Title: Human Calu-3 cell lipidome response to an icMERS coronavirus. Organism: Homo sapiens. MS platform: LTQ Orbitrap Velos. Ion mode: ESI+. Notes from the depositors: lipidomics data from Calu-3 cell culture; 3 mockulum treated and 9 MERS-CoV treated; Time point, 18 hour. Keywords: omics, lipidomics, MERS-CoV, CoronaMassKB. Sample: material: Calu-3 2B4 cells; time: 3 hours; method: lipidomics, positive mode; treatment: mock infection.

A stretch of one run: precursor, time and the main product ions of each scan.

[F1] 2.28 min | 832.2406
peak_list <- data.frame(masses = c(355.1264, 429.1956, 281.1673, 503.4121, 814.1324, 602.8499, 341.1075, 548.3749, 267.1917, 221.1684),
  heights = c(100, 18, 17, 12, 11, 8, 7, 7, 6, 5))

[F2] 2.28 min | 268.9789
peak_list <- data.frame(masses = c(128.9536, 268.9771, 229.9241, 251.2010, 239.9193, 195.1749, 184.9799, 99.0637, 162.9065),
  heights = c(100, 10, 7, 6, 5, 5, 4, 4, 3))

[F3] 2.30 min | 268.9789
peak_list <- data.frame(masses = c(251.1509, 233.2784, 227.1760, 209.0607, 252.1697, 96.9613, 181.0977, 141.0800, 163.1174, 151.1698),
  heights = c(100, 31, 15, 10, 10, 9, 9, 8, 8, 7))

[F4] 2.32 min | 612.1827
peak_list <- data.frame(masses = c(357.0677, 355.0703, 356.0707, 221.0845, 149.0449, 285.0097, 402.9824, 287.0069, 281.0512, 223.0810),
  heights = c(100, 64, 39, 36, 20, 18, 17, 17, 16, 14))

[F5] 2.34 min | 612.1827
peak_list <- data.frame(masses = c(357.0778, 355.1049, 356.1233, 579.1376, 595.1309, 373.1684, 221.0299, 283.0489, 281.1345),
  heights = c(100, 55, 39, 6, 6, 5, 5, 5, 3))

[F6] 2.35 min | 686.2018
peak_list <- data.frame(masses = c(343.0154, 341.0178, 359.0285, 361.0263, 357.0677, 355.0702, 221.0844, 431.0869, 149.0449, 342.0180),
  heights = c(100, 87, 67, 65, 62, 60, 59, 49, 45, 44))

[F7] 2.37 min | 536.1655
peak_list <- data.frame(masses = c(281.0512, 299.0618, 415.0368, 149.0448, 147.0655, 344.9761, 341.0178, 326.9663, 359.0287, 221.0846),
  heights = c(100, 71, 50, 50, 15, 15, 13, 13, 12, 12))

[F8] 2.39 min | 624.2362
peak_list <- data.frame(masses = c(221.0845, 225.0432, 295.1033, 149.0449, 239.0952, 281.0512, 299.0620, 207.0327, 147.0656, 369.1216),
  heights = c(100, 50, 36, 32, 29, 28, 19, 18, 11, 10))

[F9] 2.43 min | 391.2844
peak_list <- data.frame(masses = c(148.9288, 279.2296, 113.0496, 167.0298, 261.2471, 373.1969, 260.2801, 328.8221, 374.1225),
  heights = c(100, 87, 28, 14, 9, 8, 5, 4, 3))

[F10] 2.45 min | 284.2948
peak_list <- data.frame(masses = c(267.0879, 223.1144, 239.1639, 266.2832, 267.7926, 81.1075, 225.2501, 197.0057, 198.8545, 136.1587),
  heights = c(100, 36, 36, 35, 29, 14, 12, 12, 11, 11))

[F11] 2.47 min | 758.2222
peak_list <- data.frame(masses = c(281.0511, 341.0174, 299.0618, 149.0449, 415.0371, 355.0698, 221.0845, 359.0287, 225.0433, 147.0655),
  heights = c(100, 76, 75, 66, 64, 50, 48, 47, 30, 18))

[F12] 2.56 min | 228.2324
peak_list <- data.frame(masses = c(210.2370, 211.1309, 175.1784, 183.1545, 151.1840, 170.1340, 196.1543, 193.1388, 169.0352, 97.0752),
  heights = c(100, 87, 47, 24, 23, 22, 20, 14, 11, 8))
